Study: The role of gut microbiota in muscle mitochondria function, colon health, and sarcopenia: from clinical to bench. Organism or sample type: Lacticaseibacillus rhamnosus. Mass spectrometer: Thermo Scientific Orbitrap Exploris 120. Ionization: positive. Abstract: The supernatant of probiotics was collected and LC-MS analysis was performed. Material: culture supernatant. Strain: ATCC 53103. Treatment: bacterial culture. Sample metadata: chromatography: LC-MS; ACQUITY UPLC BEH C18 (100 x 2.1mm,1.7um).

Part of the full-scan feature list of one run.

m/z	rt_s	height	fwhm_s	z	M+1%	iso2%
769.5	38	1.6e7	6	1	41	-
747.0	38	1.4e7	3	-	-	-
770.0	38	1.4e7	5	1	13	-
748.0	38	1.1e7	3	-	-	-
782.0	38	1.1e7	5	-	-	-
437.2	38	1.1e7	3	-	-	-
415.3	38	1.0e7	3	-	-	-
544.3	38	8.1e6	5	-	-	-
86.9	38	8.0e6	4	-	-	-
768.5	38	1.2e7	5	-	-	-
769.0	38	9.3e6	6	-	-	-
476.3	39	3.1e8	4	1	21	4
481.3	39	1.5e7	4	-	-	-
504.3	39	8.8e6	4	-	-	-
560.3	40	2.9e8	5	1	27	5
804.5	40	1.5e8	6	1	38	-
805.0	40	1.1e8	6	-	-	-
88.1	40	1.3e7	3	-	-	-
826.5	40	1.6e8	5	1	46	6
827.0	40	1.5e8	5	1	22	-
525.3	40	2.5e7	3	-	-	-
791.5	40	1.7e7	6	-	-	-
790.5	40	1.5e7	5	-	-	-
548.4	40	1.4e7	3	-	-	-
791.0	40	1.3e7	5	-	-	-
571.7	40	1.1e7	6	-	-	-
755.5	40	8.6e6	5	-	-	-
632.4	40	8.0e6	4	-	-	-
604.4	41	5.2e8	4	1	29	7
520.3	41	5.0e8	3	1	27	5
848.6	41	1.7e8	5	1	49	8
849.1	41	1.4e8	5	1	23	-
569.3	41	2.0e7	5	1	28	-
813.5	41	2.0e7	5	1	36	-
848.0	41	1.7e7	4	-	-	-
847.5	41	1.5e7	5	-	-	-
814.0	41	1.3e7	5	-	-	-
812.5	41	1.3e7	5	-	-	-
813.0	41	1.2e7	5	-	-	-
572.0	41	1.0e7	6	-	-	-
799.5	41	9.5e6	5	-	-	-
871.1	42	9.3e7	11	1	21	-
835.5	42	1.5e7	7	-	-	-
564.4	42	5.0e8	5	1	27	6
648.4	42	4.4e8	5	1	34	7
870.6	42	1.2e8	6	1	46	-
72.0	42	2.0e7	5	-	-	-
586.7	42	1.8e7	6	-	-	-
834.5	42	1.5e7	4	-	-	-
587.1	42	1.2e7	5	-	-	-
836.0	42	1.1e7	6	-	-	-
835.0	42	1.1e7	11	-	-	-
170.1	42	1.1e7	3	-	-	-
601.7	43	1.3e7	13	-	-	-
592.4	43	1.2e7	5	1	26	-
869.6	43	1.0e7	11	-	-	-
601.1	44	3.1e7	13	-	-	-
601.4	44	2.7e7	12	-	-	-
586.4	44	2.2e7	6	-	-	-
355.2	44	1.6e7	5	-	-	-
346.7	44	8.1e6	7	-	-	-
857.0	44	9.8e6	7	-	-	-
608.4	45	3.9e8	7	1	28	7
692.4	45	3.7e8	7	1	34	9
76.9	45	1.6e7	7	-	-	-
613.3	45	1.4e7	6	1	36	-
664.4	46	2.2e7	2	-	-	-
704.4	46	9.8e6	2	-	-	-
748.4	46	2.1e7	3	1	42	-
708.4	46	1.1e7	3	-	-	-
184.1	47	1.3e7	4	1	15	-
880.1	48	9.4e6	7	-	-	-
652.4	48	3.5e8	5	1	34	9
892.6	48	7.7e7	12	1	56	9
893.1	48	7.5e7	11	1	27	-
915.1	48	6.2e7	8	1	26	-
72.5	48	1.5e7	5	-	-	-
857.6	48	1.1e7	11	-	-	-
879.6	48	1.0e7	8	1	34	-
657.4	48	9.6e6	7	1	35	-
878.6	48	8.8e6	10	-	-	-
892.1	48	8.4e6	9	-	-	-
736.4	49	3.5e8	6	1	34	10
914.6	49	6.7e7	8	1	56	-
936.6	49	4.1e7	11	1	56	-
199.1	49	3.8e7	6	1	11	-
81.8	49	1.5e7	6	-	-	-
680.4	49	1.3e7	6	1	32	-
764.5	49	1.1e7	4	1	43	18
891.6	49	8.5e6	11	-	-	-
377.2	50	1.1e8	7	1	9	-
377.7	50	3.9e7	7	-	-	-
937.1	50	3.4e7	5	1	28	-
368.7	50	3.1e7	7	-	-	-
616.7	50	1.1e7	9	-	-	-
369.2	50	1.0e7	8	-	-	-
856.6	50	1.0e7	12	-	-	-
857.1	50	8.0e6	5	-	-	-
696.4	52	2.7e8	7	1	32	8
780.5	52	1.9e8	9	1	37	11
